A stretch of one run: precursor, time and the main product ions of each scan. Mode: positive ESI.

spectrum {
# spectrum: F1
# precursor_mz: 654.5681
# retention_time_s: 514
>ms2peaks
- 654.568 1000
- 84.999 198
- 339.243 152
- 237.207 42
- 398.320 40
- 340.246 40
- 339.186 31
- 652.554 31
- 355.179 26
- 257.233 23
- 311.209 21
- 144.078 21
- 95.058 20
- 355.212 18
- 99.015 18
- 109.074 17
- 356.185 17
- 239.224 16
- 157.028 15
- 371.173 15
- 163.126 14
- 219.193 14
}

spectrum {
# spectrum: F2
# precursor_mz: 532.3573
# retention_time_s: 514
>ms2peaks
- 532.357 1000
- 262.238 12
- 177.093 10
- 89.032 8
- 529.417 8
- 530.422 7
- 530.234 7
- 133.077 6
- 195.082 6
- 513.369 6
- 96.050 5
- 144.052 5
}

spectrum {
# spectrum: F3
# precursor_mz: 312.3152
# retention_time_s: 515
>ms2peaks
- 312.315 1000
- 268.284 132
- 119.059 69
- 184.869 69
- 310.303 64
- 209.077 62
- 95.020 61
- 221.112 61
- 159.097 61
- 156.069 55
- 239.125 54
- 173.114 53
- 163.056 53
- 227.162 51
- 157.080 48
- 187.008 48
- 165.071 45
- 125.071 45
- 171.099 45
- 90.951 44
- 177.071 44
- 135.056 43
}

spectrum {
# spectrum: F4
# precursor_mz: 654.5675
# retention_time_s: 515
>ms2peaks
- 654.568 1000
- 84.999 149
- 339.244 130
- 237.204 47
- 340.246 45
- 144.079 39
- 652.550 32
- 398.321 32
- 239.224 29
- 534.486 25
- 219.197 25
- 257.234 23
- 262.238 19
- 297.195 18
- 269.163 18
- 123.092 17
- 283.176 16
- 516.475 16
- 241.126 15
- 355.175 15
- 371.179 14
- 339.180 14
}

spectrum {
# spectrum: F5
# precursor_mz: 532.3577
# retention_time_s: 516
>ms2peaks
- 532.357 1000
- 285.230 32
- 513.364 27
- 262.242 26
- 159.096 17
- 166.069 17
- 109.036 17
- 529.379 17
- 213.149 14
- 530.370 14
- 269.219 13
- 97.076 13
- 89.032 12
- 177.090 11
- 204.044 11
- 275.115 11
- 529.229 10
- 95.057 9
- 499.913 9
- 530.218 9
- 529.473 9
}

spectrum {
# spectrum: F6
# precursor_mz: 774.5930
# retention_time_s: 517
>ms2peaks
- 184.054 1000
- 774.592 620
- 104.080 117
- 185.057 96
- 253.081 59
- 132.077 41
- 518.493 27
- 772.630 24
- 771.591 21
- 86.064 17
- 138.008 16
- 124.975 15
- 105.083 14
- 186.060 14
- 239.174 12
- 340.217 11
- 501.483 11
}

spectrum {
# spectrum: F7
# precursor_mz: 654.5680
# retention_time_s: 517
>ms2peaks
- 654.567 1000
- 84.999 170
- 339.243 154
- 516.472 69
- 534.490 67
- 340.249 52
- 262.239 52
- 652.552 42
- 135.093 42
- 144.078 38
- 257.231 36
- 237.206 34
- 339.184 26
- 121.075 26
- 239.224 26
- 398.322 26
- 296.244 23
- 81.041 22
- 219.192 21
- 95.056 21
- 157.029 17
- 109.075 16
}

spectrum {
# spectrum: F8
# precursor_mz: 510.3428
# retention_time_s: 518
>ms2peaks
- 510.341 1000
- 507.363 62
- 508.580 54
- 256.250 43
- 459.092 26
- 109.003 25
- 489.292 22
- 507.217 20
- 371.667 20
- 508.081 20
}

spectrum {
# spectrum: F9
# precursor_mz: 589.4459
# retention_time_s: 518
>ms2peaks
- 587.545 1000
- 315.185 358
- 213.111 324
- 297.172 262
- 589.447 185
- 279.159 167
- 143.063 163
- 169.081 146
- 587.404 141
- 173.113 140
- 586.408 139
- 145.080 132
- 185.111 129
- 157.081 127
- 587.230 127
- 197.079 112
- 269.174 110
- 253.142 109
- 135.092 108
- 171.098 108
- 231.124 104
- 147.094 102
}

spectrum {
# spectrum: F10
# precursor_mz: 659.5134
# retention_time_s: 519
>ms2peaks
- 534.485 1000
- 516.475 882
- 262.239 829
- 535.487 450
- 517.479 369
- 296.248 193
- 263.243 163
- 656.576 163
- 341.198 86
- 536.494 79
- 498.462 77
- 486.466 72
- 518.484 66
- 292.250 63
- 350.296 63
- 657.434 60
- 278.237 56
- 487.471 51
- 274.239 50
- 245.214 49
- 126.006 47
- 499.468 46
}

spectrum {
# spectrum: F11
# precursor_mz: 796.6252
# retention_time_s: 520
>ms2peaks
- 184.054 1000
- 793.489 626
- 794.493 380
- 517.275 160
- 104.080 138
- 796.625 96
- 132.078 81
- 185.058 47
- 518.277 42
- 124.976 21
- 128.119 20
- 737.540 16
- 544.352 15
- 86.068 15
- 793.667 13
- 794.661 13
- 519.276 12
- 591.567 10
}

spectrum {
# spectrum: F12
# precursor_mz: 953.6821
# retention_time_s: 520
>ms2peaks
- 953.681 1000
- 184.053 208
- 950.635 88
- 390.017 75
- 615.457 74
- 951.625 74
- 518.489 71
- 818.618 60
- 339.179 56
- 951.545 55
- 500.480 54
- 358.204 52
- 359.210 48
- 763.506 47
- 173.112 45
- 197.120 45
- 817.474 42
- 344.225 42
- 159.095 41
- 139.050 40
- 526.324 40
- 187.124 38
}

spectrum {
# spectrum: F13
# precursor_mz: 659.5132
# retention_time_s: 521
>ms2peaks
- 534.486 1000
- 516.474 819
- 262.239 767
- 535.487 411
- 517.477 352
- 263.242 186
- 657.430 178
- 656.572 177
- 296.247 177
- 486.463 98
- 536.490 70
- 292.252 58
- 341.200 58
- 518.481 56
- 350.296 54
- 245.212 50
- 297.250 50
- 355.176 49
- 499.467 49
- 274.238 48
- 498.462 44
- 657.573 44
}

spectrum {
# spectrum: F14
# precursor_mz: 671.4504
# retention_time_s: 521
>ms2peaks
- 671.449 1000
- 528.512 514
- 546.522 485
- 668.586 364
- 548.535 348
- 262.239 325
- 529.515 298
- 355.177 245
- 289.165 241
- 669.586 229
- 338.333 195
- 530.527 195
- 547.528 183
- 383.210 168
- 308.284 168
- 264.251 154
- 339.182 147
- 668.527 128
- 611.425 123
- 415.199 116
- 669.447 112
- 612.429 101
}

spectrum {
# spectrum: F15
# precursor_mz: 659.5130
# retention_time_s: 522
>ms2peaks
- 534.486 1000
- 516.475 889
- 657.434 696
- 262.240 622
- 517.478 465
- 535.490 460
- 656.573 200
- 296.246 177
- 263.243 155
- 369.195 130
- 536.493 110
- 486.462 86
- 341.198 79
- 350.298 70
- 518.481 63
- 498.469 59
- 597.407 57
- 325.202 55
- 126.006 54
- 138.008 52
- 429.221 48
- 355.181 46
}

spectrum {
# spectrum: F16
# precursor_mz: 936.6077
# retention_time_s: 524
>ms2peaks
- 936.609 1000
- 566.548 23
- 793.500 13
- 681.587 10
- 794.489 10
- 567.544 8
- 767.481 8
- 518.497 7
- 735.593 7
- 879.578 6
- 451.247 6
- 179.089 6
- 341.200 6
- 796.624 6
- 311.251 5
- 283.009 5
- 932.632 5
- 768.478 5
- 473.301 5
- 253.277 5
- 321.309 5
- 661.238 5
}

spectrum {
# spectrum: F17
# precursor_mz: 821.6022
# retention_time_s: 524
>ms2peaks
- 821.600 1000
- 184.054 666
- 818.498 199
- 819.492 94
- 763.513 91
- 759.537 66
- 764.516 48
- 818.611 43
- 760.537 39
- 819.610 39
- 817.498 37
- 639.567 34
- 544.292 23
- 146.958 23
- 640.567 21
- 818.703 20
- 516.273 20
- 128.119 20
- 566.548 19
- 515.254 18
- 147.098 18
- 624.572 17
}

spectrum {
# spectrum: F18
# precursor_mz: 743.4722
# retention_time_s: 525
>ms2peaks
- 184.054 1000
- 743.473 556
- 491.257 65
- 493.270 56
- 313.263 48
- 185.057 42
- 740.483 26
- 494.276 25
- 561.454 23
- 124.976 21
- 492.260 21
- 740.574 20
- 355.212 20
- 428.369 16
- 186.061 15
- 495.284 14
- 86.068 14
- 314.266 14
- 249.172 13
- 85.071 13
- 83.055 12
- 309.232 12
}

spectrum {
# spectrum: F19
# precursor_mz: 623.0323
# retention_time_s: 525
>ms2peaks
- 623.032 1000
- 540.004 776
- 477.985 299
- 558.016 259
- 475.990 173
- 393.965 155
- 455.983 137
- 413.971 105
- 331.945 87
- 415.966 84
- 541.004 84
- 351.950 65
- 289.932 53
- 478.985 38
- 297.193 36
}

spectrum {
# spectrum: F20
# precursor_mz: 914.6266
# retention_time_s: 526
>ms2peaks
- 510.390 1000
- 280.250 994
- 911.721 841
- 257.213 794
- 554.493 792
- 572.503 602
- 910.720 590
- 274.240 511
- 912.724 492
- 104.080 457
- 493.272 397
- 184.054 385
- 376.310 361
- 639.283 360
- 573.507 346
- 885.557 339
- 579.262 332
- 275.225 317
- 555.490 298
- 394.326 290
- 911.568 289
- 258.218 280
}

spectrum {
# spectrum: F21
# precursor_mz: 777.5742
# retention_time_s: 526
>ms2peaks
- 184.054 1000
- 777.573 593
- 185.058 86
- 774.587 78
- 774.628 74
- 775.612 53
- 733.526 22
- 120.940 15
- 132.078 14
- 511.399 14
- 124.976 14
- 358.230 14
- 147.095 13
- 639.373 12
- 163.988 11
- 614.559 11
- 157.081 10
}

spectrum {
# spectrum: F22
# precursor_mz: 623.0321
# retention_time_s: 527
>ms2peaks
- 623.032 1000
- 540.003 847
- 477.985 289
- 558.015 263
- 475.989 181
- 393.963 158
- 455.983 150
- 413.970 110
- 541.005 91
- 415.967 90
- 331.945 80
- 289.931 63
- 351.951 61
- 457.979 60
- 353.945 44
- 329.949 38
}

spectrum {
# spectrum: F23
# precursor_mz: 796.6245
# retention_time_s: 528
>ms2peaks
- 184.054 1000
- 104.080 156
- 796.624 92
- 185.056 71
- 132.078 59
- 793.495 27
- 86.067 22
- 793.659 20
- 794.615 17
- 794.502 15
- 178.085 15
- 186.060 12
- 737.548 11
- 793.601 11
- 146.959 10
- 124.974 10
- 472.355 10
}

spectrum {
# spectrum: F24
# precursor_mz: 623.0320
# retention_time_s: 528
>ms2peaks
- 623.032 1000
- 540.004 893
- 477.985 337
- 558.014 268
- 475.990 224
- 393.964 169
- 455.982 166
- 413.972 119
- 415.965 117
- 331.944 112
- 541.008 104
- 351.951 92
- 457.980 59
- 289.930 49
- 290.915 40
- 353.947 39
- 478.981 39
- 559.014 38
- 269.921 37
- 333.940 36
- 373.955 35
}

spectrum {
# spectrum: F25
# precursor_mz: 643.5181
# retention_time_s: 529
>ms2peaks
- 518.491 1000
- 500.478 980
- 262.240 652
- 520.504 554
- 502.494 504
- 280.251 420
- 519.493 372
- 501.481 344
- 264.255 294
- 641.417 178
- 503.498 148
- 263.242 123
- 521.510 122
- 522.520 121
- 643.516 96
- 641.476 93
- 640.555 81
- 341.199 74
- 325.205 67
- 327.216 64
- 625.507 64
- 126.006 61
}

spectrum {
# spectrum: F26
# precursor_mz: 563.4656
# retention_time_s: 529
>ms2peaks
- 313.262 1000
- 215.164 231
- 307.215 219
- 233.175 217
- 314.267 187
- 135.094 160
- 149.110 129
- 121.077 75
- 257.232 71
- 159.095 68
- 95.058 67
- 310.299 66
- 282.264 64
- 239.221 54
- 147.095 54
- 234.179 52
- 123.092 50
- 545.450 48
- 308.218 46
- 173.111 45
- 93.042 45
- 205.177 40
}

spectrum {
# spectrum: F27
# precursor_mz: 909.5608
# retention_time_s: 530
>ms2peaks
- 909.561 1000
- 659.362 78
- 653.315 29
- 660.367 21
- 747.507 14
- 313.265 13
- 654.318 10
- 851.559 10
- 497.302 7
- 661.370 6
- 748.513 6
}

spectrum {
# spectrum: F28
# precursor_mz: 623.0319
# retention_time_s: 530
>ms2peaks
- 623.032 1000
- 540.005 823
- 477.986 319
- 558.017 252
- 393.963 177
- 455.982 177
- 475.989 159
- 541.006 110
- 331.944 101
- 413.970 101
- 415.967 97
- 351.950 77
- 289.930 62
- 457.978 50
}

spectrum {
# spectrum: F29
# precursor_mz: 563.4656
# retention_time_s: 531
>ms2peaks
- 313.263 1000
- 215.161 221
- 314.267 214
- 233.173 192
- 307.217 157
- 310.300 152
- 135.094 102
- 149.112 93
- 308.217 73
- 109.075 70
- 173.113 69
- 282.265 66
- 145.080 65
- 121.077 65
- 123.091 57
- 325.202 56
- 131.063 42
- 205.176 42
- 133.081 42
- 119.059 41
- 159.095 41
- 561.407 40
}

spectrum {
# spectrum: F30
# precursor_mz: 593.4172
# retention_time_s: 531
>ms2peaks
- 491.309 1000
- 492.312 247
- 593.415 222
- 205.064 90
- 463.308 64
- 307.177 59
- 308.199 58
- 575.407 52
- 341.203 51
- 490.296 49
- 576.413 48
- 107.057 40
- 493.321 37
- 591.396 37
- 147.094 34
- 461.294 34
- 309.210 31
- 145.079 30
- 264.255 28
- 95.057 27
- 159.097 26
- 353.195 26
}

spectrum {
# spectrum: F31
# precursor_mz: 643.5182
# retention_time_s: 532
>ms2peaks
- 518.490 1000
- 500.479 996
- 262.239 673
- 501.482 427
- 519.493 382
- 280.252 338
- 502.494 272
- 520.503 264
- 264.254 151
- 263.244 133
- 641.417 74
- 334.301 69
- 521.507 64
- 503.498 64
- 256.250 61
- 522.523 55
- 95.057 52
- 281.254 46
- 119.058 44
- 625.504 41
- 265.260 35
- 245.211 34
}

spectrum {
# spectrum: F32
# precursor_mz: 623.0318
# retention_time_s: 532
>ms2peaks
- 623.032 1000
- 540.003 813
- 477.985 320
- 558.013 230
- 393.964 171
- 455.984 148
- 475.990 147
- 413.969 112
- 415.967 103
- 541.008 99
- 331.945 89
- 289.931 57
- 351.950 54
- 457.976 44
- 478.985 41
}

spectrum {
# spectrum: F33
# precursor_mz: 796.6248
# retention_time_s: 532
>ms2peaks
- 184.054 1000
- 104.080 216
- 796.628 69
- 132.078 67
- 185.057 63
- 86.068 22
- 333.231 20
- 105.083 18
- 794.606 16
- 472.362 15
- 737.540 14
- 124.974 14
- 178.089 14
- 146.960 13
- 186.059 13
- 794.685 12
- 334.241 11
- 161.110 11
- 544.360 11
}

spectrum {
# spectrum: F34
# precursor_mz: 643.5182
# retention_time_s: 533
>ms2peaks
- 518.490 1000
- 500.480 957
- 262.239 642
- 519.494 376
- 501.482 367
- 280.251 245
- 263.242 148
- 520.500 114
- 502.489 97
- 281.254 48
- 334.302 44
- 625.507 43
- 256.251 38
- 264.253 36
- 245.212 32
- 126.007 31
- 95.058 31
- 133.078 26
- 109.075 23
- 97.074 22
- 119.060 18
- 626.509 18
}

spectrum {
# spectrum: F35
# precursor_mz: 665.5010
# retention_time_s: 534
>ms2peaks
- 665.499 1000
- 558.484 988
- 540.473 850
- 147.991 844
- 541.477 348
- 559.486 307
- 129.979 180
- 538.516 159
- 357.100 116
- 329.102 101
- 389.126 95
- 663.460 83
- 542.483 73
- 560.493 54
- 101.943 40
- 300.276 38
- 311.091 32
- 343.216 32
- 539.518 30
- 622.021 29
- 166.003 28
- 647.493 28
}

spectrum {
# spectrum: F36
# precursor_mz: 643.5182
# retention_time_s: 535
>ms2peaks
- 500.480 1000
- 518.491 968
- 262.240 705
- 501.484 395
- 519.494 355
- 280.251 266
- 263.242 151
- 520.498 79
- 502.488 77
- 281.255 53
- 625.507 45
- 334.301 42
- 95.057 37
- 256.250 36
- 245.212 34
- 119.060 30
- 133.077 30
- 126.007 26
- 97.073 25
- 109.075 24
- 264.252 21
- 81.040 19
}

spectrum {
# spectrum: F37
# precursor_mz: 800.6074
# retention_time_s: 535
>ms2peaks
- 800.608 1000
- 184.054 214
- 104.080 173
- 132.078 67
- 185.058 33
- 797.627 17
- 178.087 16
- 798.641 9
- 472.362 8
- 124.976 8
- 544.365 8
- 105.082 7
- 86.068 5
}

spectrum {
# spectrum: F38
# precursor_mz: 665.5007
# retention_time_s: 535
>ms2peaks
- 665.500 1000
- 558.485 931
- 147.991 836
- 540.473 804
- 559.489 359
- 541.475 313
- 129.978 170
- 329.105 104
- 538.521 92
- 389.129 81
- 560.490 81
- 357.100 81
- 542.482 56
- 500.485 39
- 663.455 37
- 539.519 27
- 101.944 27
- 518.491 24
- 662.454 23
- 311.090 22
- 327.221 21
- 622.031 20
}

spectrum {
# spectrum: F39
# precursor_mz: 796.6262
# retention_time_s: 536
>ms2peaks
- 184.054 1000
- 104.080 202
- 132.078 91
- 796.626 83
- 185.057 64
- 124.975 26
- 178.088 22
- 86.068 19
- 794.616 17
- 472.358 15
- 544.360 13
- 793.666 13
- 794.566 12
- 186.059 12
- 794.680 11
}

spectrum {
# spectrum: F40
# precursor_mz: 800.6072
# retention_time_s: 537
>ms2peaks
- 800.607 1000
- 184.054 210
- 104.080 135
- 132.078 56
- 185.059 21
- 178.087 20
- 797.631 16
- 105.084 11
- 798.631 10
- 472.361 9
- 86.067 7
- 186.059 6
}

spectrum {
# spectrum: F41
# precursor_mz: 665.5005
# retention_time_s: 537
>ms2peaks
- 665.500 1000
- 147.991 933
- 540.472 928
- 558.484 910
- 541.477 373
- 559.487 334
- 129.979 161
- 538.519 69
- 560.490 69
- 542.480 63
- 539.518 38
- 500.476 36
- 663.461 28
- 518.493 28
- 101.944 23
- 647.487 23
- 148.996 21
- 166.004 20
- 262.238 20
- 300.280 20
- 326.211 14
- 343.219 14
}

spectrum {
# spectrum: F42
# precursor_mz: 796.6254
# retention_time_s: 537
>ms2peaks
- 184.054 1000
- 104.080 198
- 132.078 81
- 796.626 74
- 185.058 55
- 794.559 18
- 86.067 15
- 794.603 13
- 544.361 13
- 186.063 13
- 146.958 12
- 794.677 12
- 178.087 12
- 124.976 11
- 793.651 11
}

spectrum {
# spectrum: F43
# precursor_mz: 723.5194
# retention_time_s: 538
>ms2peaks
- 723.521 1000
- 184.054 242
- 720.477 234
- 518.485 104
- 262.240 78
- 721.471 69
- 500.478 67
- 519.495 58
- 280.252 45
- 501.479 43
- 585.516 39
- 133.078 37
- 470.272 34
- 721.607 32
- 95.057 30
- 661.523 28
- 721.551 27
- 113.107 25
- 465.361 23
- 640.429 23
- 537.482 22
- 690.415 22
}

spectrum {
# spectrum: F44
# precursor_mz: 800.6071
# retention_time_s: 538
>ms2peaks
- 800.607 1000
- 184.054 207
- 104.080 143
- 132.078 69
- 797.629 23
- 185.057 22
- 178.089 12
- 472.361 11
- 798.633 10
- 105.083 10
- 86.067 6
- 544.361 6
- 133.081 5
}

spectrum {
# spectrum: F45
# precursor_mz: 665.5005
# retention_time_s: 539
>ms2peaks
- 558.484 1000
- 665.499 966
- 147.991 949
- 540.473 847
- 541.476 353
- 559.486 325
- 129.979 167
- 538.516 99
- 560.490 68
- 542.479 66
- 500.479 42
- 663.452 25
- 166.001 24
- 282.265 23
- 501.487 21
- 300.279 20
- 539.524 20
- 343.219 17
- 101.945 17
- 148.994 16
- 647.485 16
- 518.491 16
}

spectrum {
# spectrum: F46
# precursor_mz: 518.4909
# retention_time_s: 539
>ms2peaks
- 500.479 1000
- 501.484 507
- 280.251 462
- 518.492 437
- 262.239 176
- 281.256 152
- 334.301 121
- 256.250 102
- 119.059 96
- 502.485 94
- 95.058 86
- 97.073 76
- 263.242 52
- 515.440 51
- 109.073 50
- 91.025 47
- 147.096 42
- 97.039 40
- 96.055 39
- 69.039 38
- 189.145 37
- 83.058 37
}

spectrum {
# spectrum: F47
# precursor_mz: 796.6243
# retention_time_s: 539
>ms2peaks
- 184.054 1000
- 104.080 194
- 796.625 82
- 132.078 74
- 185.058 57
- 86.067 24
- 124.975 19
- 178.088 18
- 794.565 14
- 472.364 11
- 544.359 10
}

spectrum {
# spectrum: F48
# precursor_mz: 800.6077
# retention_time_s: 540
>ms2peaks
- 800.607 1000
- 184.054 261
- 104.080 196
- 132.078 76
- 185.057 32
- 797.628 20
- 105.084 15
- 544.362 13
- 178.088 13
- 798.629 12
- 86.066 9
- 472.361 7
}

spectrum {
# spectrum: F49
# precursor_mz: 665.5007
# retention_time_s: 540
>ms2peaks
- 558.483 1000
- 147.991 989
- 665.501 973
- 540.472 844
- 541.476 388
- 559.488 367
- 129.979 172
- 538.515 82
- 560.492 78
- 542.480 65
- 300.278 36
- 262.239 32
- 663.447 27
- 327.217 26
- 500.476 24
- 101.944 23
- 359.211 23
- 539.521 22
- 622.027 22
- 518.492 20
- 501.482 19
- 280.252 18
}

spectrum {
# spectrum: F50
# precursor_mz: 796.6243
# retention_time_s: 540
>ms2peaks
- 184.054 1000
- 104.080 146
- 796.625 75
- 132.078 70
- 185.057 66
- 794.604 17
- 178.087 17
- 736.536 15
- 86.068 14
- 544.362 12
- 737.541 12
- 124.975 11
}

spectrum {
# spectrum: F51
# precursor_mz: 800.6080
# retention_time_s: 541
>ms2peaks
- 800.607 1000
- 184.054 289
- 104.080 199
- 132.078 84
- 185.057 36
- 797.632 22
- 178.087 18
- 544.359 14
- 105.084 12
- 472.359 11
- 798.630 9
- 186.057 6
- 736.539 6
- 133.078 5
- 796.623 5
}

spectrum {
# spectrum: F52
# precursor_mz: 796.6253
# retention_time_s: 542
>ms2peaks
- 184.054 1000
- 104.080 139
- 796.624 82
- 132.079 66
- 185.058 56
- 124.975 16
- 86.067 13
- 472.356 10
- 178.088 10
}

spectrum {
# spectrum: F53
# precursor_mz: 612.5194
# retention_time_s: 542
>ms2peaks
- 612.519 1000
- 297.195 255
- 84.999 168
- 610.503 51
- 195.155 50
- 239.222 47
- 298.198 44
- 355.177 39
- 177.143 38
- 144.080 34
- 609.444 33
- 257.233 33
- 610.417 30
- 97.072 30
- 357.195 24
- 341.196 22
- 95.058 20
- 86.002 20
- 147.093 18
- 295.177 18
- 121.078 17
- 282.273 17
}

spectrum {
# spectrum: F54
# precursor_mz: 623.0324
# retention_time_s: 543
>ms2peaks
- 623.032 1000
- 540.004 857
- 477.986 404
- 558.015 289
- 455.983 202
- 393.964 199
- 475.990 196
- 541.008 124
- 413.971 123
- 415.966 108
- 331.944 99
- 262.240 71
- 351.951 66
- 207.157 63
- 289.932 62
- 457.979 52
- 269.924 51
- 333.941 47
- 287.935 47
- 165.144 46
- 291.930 45
- 329.948 44
}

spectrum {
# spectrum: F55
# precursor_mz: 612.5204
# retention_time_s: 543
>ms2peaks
- 612.519 1000
- 297.195 216
- 84.999 114
- 298.197 55
- 195.156 52
- 177.144 43
- 144.079 38
- 257.234 31
- 239.221 28
- 357.199 23
- 610.508 23
- 610.427 19
- 609.417 17
- 341.199 17
- 356.277 17
- 295.177 17
- 123.092 16
- 95.058 15
- 355.178 14
- 109.074 14
- 121.077 13
- 609.672 12
}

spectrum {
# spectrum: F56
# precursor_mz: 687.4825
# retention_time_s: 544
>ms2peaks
- 687.482 1000
- 169.974 101
- 432.248 82
- 371.211 55
- 627.460 48
- 431.237 45
- 685.446 40
- 151.961 37
- 684.446 37
- 684.609 30
- 685.515 30
- 628.456 29
- 145.079 20
- 500.484 18
- 372.208 18
- 625.430 18
- 626.443 17
- 433.254 16
- 368.252 15
- 684.535 15
- 341.200 14
- 170.978 14
}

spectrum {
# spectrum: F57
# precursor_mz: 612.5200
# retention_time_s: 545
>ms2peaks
- 612.519 1000
- 297.195 236
- 84.999 188
- 177.144 66
- 298.196 64
- 144.079 59
- 195.156 52
- 239.223 41
- 257.235 33
- 95.057 26
- 121.076 24
- 356.272 23
- 610.503 21
- 357.194 21
- 97.073 20
- 111.090 19
- 109.075 19
- 153.141 18
- 355.181 15
- 196.162 15
- 609.414 14
- 610.421 14
}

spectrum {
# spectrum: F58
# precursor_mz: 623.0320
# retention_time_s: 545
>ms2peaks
- 623.031 1000
- 540.004 780
- 477.985 287
- 558.016 267
- 393.964 179
- 475.990 170
- 455.982 145
- 413.971 89
- 415.967 80
- 541.007 79
- 331.944 73
- 207.157 62
- 351.951 57
- 457.978 54
- 289.931 48
- 262.240 46
- 165.143 44
}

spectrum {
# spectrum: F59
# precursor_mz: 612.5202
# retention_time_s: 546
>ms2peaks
- 612.520 1000
- 297.195 250
- 84.999 197
- 195.156 86
- 177.143 69
- 257.233 41
- 239.222 38
- 144.078 38
- 298.198 35
- 97.073 20
- 109.074 19
- 356.271 19
- 610.510 18
- 121.077 17
- 95.057 16
- 111.090 16
- 609.425 16
- 609.673 14
- 609.446 14
- 171.047 13
- 135.093 13
- 81.039 12
}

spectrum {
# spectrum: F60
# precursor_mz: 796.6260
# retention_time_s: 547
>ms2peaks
- 184.054 1000
- 796.624 76
- 104.080 68
- 185.057 59
- 132.079 26
- 124.975 15
- 86.067 11
- 178.088 10
}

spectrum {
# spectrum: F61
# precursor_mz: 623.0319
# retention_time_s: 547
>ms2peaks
- 623.032 1000
- 540.004 878
- 477.985 321
- 558.014 312
- 475.988 206
- 393.964 180
- 455.982 162
- 413.971 112
- 415.967 110
- 331.944 105
- 541.007 105
- 351.950 72
- 457.979 64
- 289.931 62
- 207.158 57
- 165.142 53
- 269.922 48
- 353.946 46
- 333.939 44
}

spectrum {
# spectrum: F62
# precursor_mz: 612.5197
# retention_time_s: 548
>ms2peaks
- 612.519 1000
- 297.195 282
- 84.999 183
- 195.156 80
- 177.144 69
- 144.079 41
- 298.197 39
- 257.234 39
- 323.186 32
- 356.273 26
- 239.221 25
- 609.433 19
- 610.507 19
- 97.073 18
- 610.426 15
- 357.192 15
- 196.157 14
- 111.091 13
- 324.192 13
- 135.094 13
- 121.076 13
- 109.076 12
}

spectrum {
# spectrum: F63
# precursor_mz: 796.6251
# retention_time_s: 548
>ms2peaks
- 184.054 1000
- 796.625 71
- 104.080 63
- 185.057 59
- 132.078 22
- 124.975 16
- 86.067 11
}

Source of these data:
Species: Sarcophyton trocheliophorum
MS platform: maXis
Extract: dichloromethane-methanol (1:1)
Material: soft coral crude extract
Latitude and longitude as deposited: 7.08 N, 134.26 E
Method: C18 reverse phase, ESI positive, maXis
Setting: Turtle Cove
Study: Sarcophyton coral samples from Palau
Keywords: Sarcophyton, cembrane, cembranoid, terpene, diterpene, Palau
